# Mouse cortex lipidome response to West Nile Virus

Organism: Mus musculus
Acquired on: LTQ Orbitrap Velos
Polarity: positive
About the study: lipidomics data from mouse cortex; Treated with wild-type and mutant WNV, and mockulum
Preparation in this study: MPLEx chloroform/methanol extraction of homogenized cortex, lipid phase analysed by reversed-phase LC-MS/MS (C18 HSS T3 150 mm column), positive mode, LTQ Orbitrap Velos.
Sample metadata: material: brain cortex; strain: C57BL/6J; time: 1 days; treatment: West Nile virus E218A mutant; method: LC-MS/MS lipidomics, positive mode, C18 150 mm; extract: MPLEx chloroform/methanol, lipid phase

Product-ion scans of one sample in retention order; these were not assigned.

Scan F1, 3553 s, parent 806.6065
789.751 4
720.515 3
651.486 3
645.761 4
627.749 14
552.412 4
551.423 35
498.236 12
497.283 100
390.167 4

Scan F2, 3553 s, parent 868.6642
770.780 4
683.618 7
661.607 4
584.319 7
583.390 4
526.466 4
207.929 4
185.971 9
184.969 23
183.976 100

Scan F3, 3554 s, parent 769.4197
726.508 24
710.516 29
628.535 100
606.553 32
342.305 10
341.303 13
236.237 15
164.008 75
146.982 17
120.966 21

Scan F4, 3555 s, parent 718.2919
577.517 26
377.191 5
340.292 5
339.289 4
313.319 3
265.252 3
184.073 100
109.101 3
97.101 3
95.086 4

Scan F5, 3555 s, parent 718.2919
701.618 15
700.545 15
699.551 20
577.533 100
407.449 6
393.362 6
379.368 17
378.196 14
313.316 6
183.990 23

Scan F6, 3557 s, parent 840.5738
781.568 6
753.576 10
742.693 14
660.557 5
655.558 44
633.695 8
556.240 5
208.042 5
185.999 4
183.997 100

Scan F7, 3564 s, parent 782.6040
526.343 5
525.339 4
498.310 9
497.307 6
470.280 3
390.308 4
184.073 100
146.981 14
125.000 4
95.085 5

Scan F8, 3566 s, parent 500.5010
482.588 57
469.364 27
468.155 21
458.773 23
445.502 54
444.507 52
392.360 100
388.381 40
374.731 15
344.347 23

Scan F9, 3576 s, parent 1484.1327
1343.227 4
1030.914 8
954.900 12
780.643 100
704.566 20
639.601 11
563.588 6
512.281 3
392.325 39
389.216 9

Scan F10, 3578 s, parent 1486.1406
955.861 14
782.724 56
781.667 100
780.646 50
705.641 13
704.620 15
393.393 25
392.256 33
390.320 14
389.290 16

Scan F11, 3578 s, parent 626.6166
609.600 30
608.699 62
581.475 100
563.591 59
549.756 11
465.408 9
437.401 9
342.292 10
340.247 34
339.331 48

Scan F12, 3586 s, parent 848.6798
832.106 20
831.190 70
806.508 48
790.559 31
788.646 44
715.800 25
651.739 65
580.360 50
401.209 26
184.004 100

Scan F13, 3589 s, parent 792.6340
652.674 1
651.590 49
607.620 3
526.430 1
507.504 1
186.000 12
185.011 28
184.026 100

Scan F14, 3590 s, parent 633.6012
615.650 54
577.576 14
559.643 22
349.305 53
293.293 100
277.311 13
275.330 10
267.226 22
265.144 19
135.015 9

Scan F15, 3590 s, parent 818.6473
818.646 11
186.077 8
185.076 22
184.073 100
125.000 4

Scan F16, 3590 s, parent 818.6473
818.652 100
775.558 12
677.678 3
633.677 2
525.403 2
430.252 1
371.224 1
186.034 8
185.012 20
184.025 76

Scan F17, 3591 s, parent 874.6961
857.689 58
856.463 76
838.795 25
815.682 84
814.479 100
787.419 35
733.876 39
689.672 77
548.405 23
506.599 29

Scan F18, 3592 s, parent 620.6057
620.610 100
603.586 3
602.615 24
575.574 8
364.293 2
356.367 4
314.209 2
313.208 2
289.284 2
282.328 3

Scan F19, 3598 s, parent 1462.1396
982.911 24
981.731 24
732.614 41
731.663 100
730.564 50
591.683 9
590.674 16
589.621 10
393.344 19
392.247 23

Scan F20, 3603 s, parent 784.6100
725.506 8
643.591 88
642.589 11
601.515 11
579.530 5
265.272 7
264.268 6
185.076 9
184.073 100
146.981 12

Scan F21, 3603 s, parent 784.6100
766.697 12
725.587 22
643.749 23
642.601 7
622.709 53
621.599 7
606.821 9
604.719 100
603.738 22
602.730 16

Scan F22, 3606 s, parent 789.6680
771.844 14
732.052 2
691.794 3
666.781 3
629.678 3
185.094 23
184.069 100

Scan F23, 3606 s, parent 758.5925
392.282 8
391.279 16
390.276 10
369.326 62
368.323 100
367.320 60
340.292 5
293.303 4
292.299 5
184.073 70

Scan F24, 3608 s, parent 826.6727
783.529 15
685.611 43
685.506 8
684.595 5
487.219 7
185.077 5
184.073 100
164.008 12
120.966 9
95.085 7

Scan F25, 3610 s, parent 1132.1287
1113.930 24
1099.529 8
1096.988 9
566.441 16
527.310 8
499.357 54
498.335 100
481.175 12
477.281 10
421.432 20

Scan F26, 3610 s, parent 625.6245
608.407 7
607.672 41
580.687 9
567.565 100
409.287 6
393.060 8
351.259 7
340.397 8
339.346 40
263.299 6

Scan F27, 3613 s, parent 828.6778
811.557 8
810.667 91
785.578 100
769.656 18
768.915 7
705.585 9
687.715 72
686.659 8
685.723 16
184.028 15

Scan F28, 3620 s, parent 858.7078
840.760 1
800.590 18
799.007 1
783.462 3
782.680 100
771.491 3
760.473 1
673.601 7
638.705 4
620.645 11

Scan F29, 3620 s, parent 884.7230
792.616 5
700.148 5
646.609 7
628.601 35
616.603 10
282.279 6
264.268 100
252.268 15
246.802 5
184.072 7

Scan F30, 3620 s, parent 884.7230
849.685 1
848.762 1
826.701 15
809.655 2
808.704 100
699.637 1
664.642 2
646.647 14
628.624 2

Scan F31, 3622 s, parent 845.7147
620.571 2
187.081 1
186.077 19
185.076 28
184.073 100
124.999 3

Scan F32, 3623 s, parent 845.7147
845.711 100
828.587 5
827.889 4
827.272 6
803.793 5
789.049 3
706.365 2
660.908 2
521.487 2
184.025 18

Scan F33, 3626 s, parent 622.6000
622.602 11
604.592 15
284.284 10
283.281 25
282.278 17
266.274 37
265.271 100
264.268 75
253.271 26
252.268 21

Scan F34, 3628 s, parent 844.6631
826.494 9
788.477 5
773.125 2
659.663 3
506.277 10
466.357 7
401.322 2
185.932 11
185.025 25
183.996 100

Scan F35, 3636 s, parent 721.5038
703.642 83
702.631 42
676.898 33
675.706 36
661.580 24
623.680 57
580.559 38
578.536 37
483.412 30
184.067 100

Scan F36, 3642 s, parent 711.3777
694.249 78
692.936 4
666.561 17
665.515 16
612.653 3
591.605 3
590.662 3
339.989 24
337.325 100
319.337 24

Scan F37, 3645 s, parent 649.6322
632.642 8
631.606 40
604.713 7
593.356 17
591.571 100
367.242 6
365.250 6
341.330 16
339.333 9
291.196 8

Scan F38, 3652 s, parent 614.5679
614.561 100
280.263 8
268.262 3
266.283 3
265.271 7
264.268 14
262.252 47
250.252 18
213.095 2
95.085 2

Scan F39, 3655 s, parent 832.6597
832.663 100
184.073 2

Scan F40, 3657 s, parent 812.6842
697.624 6
627.524 16
605.546 26
515.742 6
207.997 100
185.077 9
184.073 85
146.981 8
120.966 11
106.863 7

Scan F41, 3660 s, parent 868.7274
850.501 6
834.784 9
833.747 6
832.705 21
810.664 78
792.722 100
648.657 13
630.734 12
185.094 4
184.016 49

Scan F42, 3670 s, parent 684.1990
429.088 35
359.027 100
355.069 59
341.017 60
299.061 16
285.009 23
239.094 18
225.042 31
221.084 38
149.044 31

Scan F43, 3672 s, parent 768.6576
341.359 3
284.284 4
283.282 11
282.278 11
266.274 30
265.271 100
264.268 98
254.275 4
253.271 13
252.268 14

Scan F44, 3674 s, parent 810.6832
792.740 100
752.745 45
751.483 31
725.858 9
714.535 12
650.939 23
648.823 22
630.828 13
626.905 17
526.361 16

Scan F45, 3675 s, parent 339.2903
265.199 100
247.189 33
165.058 9
163.120 8
149.068 12
135.123 23
121.143 19
111.144 9
109.127 14
95.123 18

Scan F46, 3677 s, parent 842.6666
824.621 8
807.816 7
784.841 5
766.765 5
744.405 3
742.661 4
729.952 3
611.940 4
536.336 3
183.984 100

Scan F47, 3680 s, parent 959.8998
951.244 30
941.748 100
902.041 29
899.735 40
897.099 29
873.751 26
824.826 33
635.167 22
575.544 26
371.072 64

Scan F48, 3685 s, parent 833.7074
833.700 100
816.769 1
775.661 1
747.566 7
672.669 1
649.643 4
627.537 1
185.051 2
183.978 17

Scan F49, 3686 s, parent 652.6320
652.625 100
635.631 22
634.688 32
594.551 17
579.734 13
367.267 11
355.326 15
342.285 55
341.235 67
183.051 12

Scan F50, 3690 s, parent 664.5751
647.546 100
646.609 16
629.576 23
608.409 89
607.425 11
552.345 10
362.296 7
343.274 28
342.293 47
341.230 22

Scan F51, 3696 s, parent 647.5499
629.708 100
343.323 24
342.292 46
341.333 29
289.282 22
288.304 50
287.223 41
271.244 12
270.253 16
269.195 13

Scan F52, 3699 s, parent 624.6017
606.469 73
605.655 73
568.237 100
252.182 47
170.101 55

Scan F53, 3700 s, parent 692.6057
675.484 7
674.699 100
657.624 6
656.693 6
647.587 27
646.745 7
632.553 9
629.651 14
577.633 17
551.662 11

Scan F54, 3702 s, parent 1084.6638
1068.516 4
1067.730 100
1066.903 19
1065.977 5
1033.343 4
1011.736 29
819.784 3
818.612 4
496.220 3
434.349 4

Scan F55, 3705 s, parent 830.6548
813.117 5
812.367 4
787.595 100
771.731 5
707.667 12
689.753 9
645.471 4
417.307 4
414.218 10
183.996 11

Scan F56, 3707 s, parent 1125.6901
1107.932 5
1092.339 2
1068.619 3
1067.707 36
1012.762 4
1011.596 100
956.562 5
955.524 69
899.511 24
843.512 7

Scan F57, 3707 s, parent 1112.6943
1011.579 4
955.515 20
899.452 59
843.390 100
787.329 57
731.266 19
675.205 5

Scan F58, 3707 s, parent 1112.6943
1068.445 2
1067.634 76
1011.641 100
956.486 1
955.576 41
899.538 7

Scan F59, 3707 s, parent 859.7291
674.517 31
652.536 15
209.001 7
207.997 100
186.077 9
185.076 10
184.073 41
120.966 20
110.021 5
104.992 4

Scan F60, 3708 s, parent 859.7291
825.124 18
773.439 21
772.551 64
674.559 63
652.652 33
507.353 78
506.420 100
467.261 92
466.288 71
416.230 42

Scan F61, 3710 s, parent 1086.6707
1070.145 19
1069.465 100
1051.745 4
1042.670 7
1013.673 31
1012.747 4
925.654 4
847.312 4
509.382 5
460.260 5

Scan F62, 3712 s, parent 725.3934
708.475 61
707.388 22
667.886 7
627.678 61
624.481 7
605.662 9
364.278 12
351.343 100
340.022 28
333.346 56

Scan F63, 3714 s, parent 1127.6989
1069.765 70
1068.670 37
1013.615 100
1012.516 61
1011.766 40
957.567 100
956.781 73
901.622 49
900.492 36
845.521 34

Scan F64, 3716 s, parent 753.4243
735.502 8
734.602 40
709.609 100
697.816 10
654.479 8
632.809 22
612.377 8
611.592 7
589.670 13
361.200 20

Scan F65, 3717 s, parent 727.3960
710.367 100
709.441 15
708.358 2
353.389 52
352.399 41
351.309 90
342.022 20
341.124 7
339.952 10
333.389 23

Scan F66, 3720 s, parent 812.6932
812.697 8
725.389 8
632.630 18
627.522 7
605.548 26
284.294 7
207.997 100
185.077 12
184.073 71
120.966 15

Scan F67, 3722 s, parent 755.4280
738.729 17
737.710 23
736.677 21
711.654 19
697.529 100
695.684 28
657.662 16
614.748 27
365.354 17
364.165 22

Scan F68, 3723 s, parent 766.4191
668.473 22
625.515 20
339.289 13
282.278 9
264.268 100
252.268 10
186.077 4
184.073 25
164.008 7
95.085 5

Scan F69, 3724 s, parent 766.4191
749.622 58
723.595 65
706.292 43
668.493 94
642.666 36
625.692 53
619.584 50
586.579 100
294.304 28
264.261 37

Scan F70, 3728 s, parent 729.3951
712.209 100
710.812 21
391.417 18
390.206 20
354.414 18
353.392 56
352.423 40
351.394 15
342.976 14
342.178 12

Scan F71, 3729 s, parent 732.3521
732.351 10
723.056 4
606.374 4
532.669 4
398.970 4
360.014 4
315.777 4
287.292 4
225.068 4
184.073 100

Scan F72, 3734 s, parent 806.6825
806.693 3
644.692 36
628.682 13
627.333 3
626.639 100
614.672 4
444.426 1
380.421 2
278.255 5
264.241 39

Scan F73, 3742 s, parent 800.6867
783.566 5
782.703 100
757.651 10
741.672 9
740.709 6
737.820 5
659.694 24
638.756 4
620.719 7
183.985 22

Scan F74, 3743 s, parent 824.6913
806.813 33
803.965 15
765.577 72
701.584 21
663.151 15
662.472 58
644.709 100
643.586 47
642.621 16
184.085 18

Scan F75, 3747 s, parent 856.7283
838.714 35
822.214 19
813.676 88
797.676 63
769.663 40
758.508 24
715.811 36
487.573 20
471.508 21
184.042 100

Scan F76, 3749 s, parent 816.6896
798.686 23
773.593 27
758.786 13
718.668 26
693.719 6
675.531 18
654.701 20
631.636 17
404.275 5
184.125 100

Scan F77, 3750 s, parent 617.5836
617.575 100
599.607 78
351.268 11
333.274 30
327.347 8
309.228 27
307.209 97
305.206 28
293.256 9
289.195 9

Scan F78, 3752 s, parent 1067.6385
1011.579 15
955.516 90
899.453 100
843.391 94
787.328 19
749.314 2
608.835 3
540.572 2
241.956 2
128.992 2

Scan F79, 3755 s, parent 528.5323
528.528 100
517.984 5
510.044 6
478.555 5
475.072 10
459.357 7
403.676 12
317.106 8
275.271 7
266.332 5

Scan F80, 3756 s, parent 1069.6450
1013.592 20
957.522 100
956.523 28
901.461 91
900.453 41
877.722 6
845.400 76
844.392 37
789.336 12
91.021 8

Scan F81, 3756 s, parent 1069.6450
1014.775 2
1013.606 100
1012.614 13
957.554 14
956.619 4

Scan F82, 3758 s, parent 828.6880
786.537 2
785.544 4
697.152 2
414.799 2
366.725 2
185.989 7
184.073 100
167.979 18
124.999 3
124.937 4

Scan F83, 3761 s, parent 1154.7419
1137.020 27
1118.917 27
1108.928 12
1096.918 100
1095.770 38
1092.895 12
1067.914 15
1040.901 17
850.732 12
547.378 15

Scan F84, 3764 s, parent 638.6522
622.498 24
620.875 4
603.695 6
593.714 64
582.231 100
581.164 6
279.255 14

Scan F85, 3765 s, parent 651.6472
634.699 100
594.726 99
593.803 11
368.383 12
367.155 11
342.401 41
341.305 33
250.144 9
183.187 11
171.065 12

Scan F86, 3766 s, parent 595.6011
577.645 11
576.626 10
329.377 7
327.365 16
312.278 5
311.314 45
310.316 100
309.319 63

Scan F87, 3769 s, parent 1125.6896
1108.025 100
1082.746 83
1069.637 61
1067.771 77
1066.051 70
1011.740 57
967.971 67
503.243 66
499.465 87
475.342 84

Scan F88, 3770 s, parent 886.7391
687.294 5
648.623 13
632.626 4
630.615 32
618.620 7
384.384 5
282.278 13
264.268 100
252.268 17
184.072 6

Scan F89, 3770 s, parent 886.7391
868.794 18
851.786 37
850.794 97
829.905 13
828.778 10
811.858 10
810.702 100
651.615 8
648.757 12
528.510 20

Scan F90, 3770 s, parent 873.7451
186.077 18
185.076 29
184.073 100
124.999 4

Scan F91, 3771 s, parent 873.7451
856.016 50
855.140 29
507.377 24
506.476 100
488.408 23
467.488 44
466.413 36
435.453 22
186.012 23
183.953 37

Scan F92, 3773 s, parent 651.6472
633.758 87
631.937 3
621.865 18
620.496 3
593.647 100
395.387 7
386.392 3
341.319 8
237.186 4
217.192 4

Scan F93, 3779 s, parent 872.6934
854.763 24
811.962 5
608.638 4
507.361 4
506.335 100
466.353 64
429.347 35
185.953 5
185.051 12
183.973 34

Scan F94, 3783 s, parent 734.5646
716.604 2
715.644 3
593.581 22
496.455 2
421.347 2
420.336 1
365.247 3
364.193 3
184.925 1
183.986 100

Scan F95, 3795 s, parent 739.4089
730.538 1
722.234 40
720.560 3
641.536 2
627.576 1
366.078 3
365.294 100
347.325 26
339.956 19

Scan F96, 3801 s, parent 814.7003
797.518 5
796.733 100
771.614 9
716.558 6
673.611 10
652.656 3
634.740 5
633.803 5
629.634 14
184.079 3

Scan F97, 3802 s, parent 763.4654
746.408 25
745.719 8
621.647 3
578.598 3
407.985 2
407.357 100
389.352 39
321.977 22
185.022 4
183.985 35

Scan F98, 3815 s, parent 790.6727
772.619 10
747.483 16
692.747 8
649.669 25
610.632 6
605.618 100
561.605 9
535.391 6
528.285 3
184.105 26

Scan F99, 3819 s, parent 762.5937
621.586 9
507.049 32
506.210 25
505.136 24
431.084 23
283.079 27
281.993 13
281.002 17
185.016 10
183.984 100

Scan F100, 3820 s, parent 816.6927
800.643 11
798.729 69
773.683 31
718.629 24
675.589 23
653.745 8
637.650 30
631.666 60
185.148 13
184.015 100
